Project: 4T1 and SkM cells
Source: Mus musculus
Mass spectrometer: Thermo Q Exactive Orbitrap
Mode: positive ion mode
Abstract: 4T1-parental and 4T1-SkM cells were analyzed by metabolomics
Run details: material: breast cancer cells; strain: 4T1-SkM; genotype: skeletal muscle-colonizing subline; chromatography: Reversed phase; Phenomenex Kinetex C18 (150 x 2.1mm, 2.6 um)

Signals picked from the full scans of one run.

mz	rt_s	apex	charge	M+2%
224.992	153	3.0e3	-	-
88.112	154	2.2e4	-	-
549.278	154	1.1e4	-	-
233.078	154	6.4e3	-	-
429.319	154	5.7e3	-	-
280.263	154	4.9e3	-	-
626.218	154	4.4e3	1	-
256.152	154	3.1e3	-	-
292.608	154	2.8e3	-	-
258.279	154	2.8e3	-	-
231.120	154	2.7e3	-	-
83.081	154	1.9e3	-	-
114.066	154	1.9e4	-	-
554.287	154	1.1e4	-	-
190.912	154	7.8e3	-	-
158.964	154	7.4e3	-	-
336.326	154	5.4e3	-	-
286.274	154	4.7e3	-	-
341.266	154	3.7e3	-	-
264.844	154	3.3e3	-	-
120.081	154	3.1e3	-	-
134.096	154	3.0e3	-	-
459.302	154	2.2e3	-	-
127.050	154	2.1e3	-	-
185.092	154	2.1e3	-	-
132.066	154	1.9e3	-	-
319.284	155	7.4e3	-	-
336.311	155	4.2e3	-	-
388.342	155	3.8e3	-	-
81.045	155	7.0e4	-	-
113.071	155	5.0e4	-	-
99.055	155	1.9e4	-	-
179.093	155	1.4e4	-	-
85.076	155	1.4e4	-	-
275.258	155	1.0e4	-	-
98.071	155	8.0e3	-	-
91.006	155	7.3e3	-	-
110.071	155	6.9e3	-	-
344.316	155	6.7e3	-	-
332.964	155	5.5e3	-	-
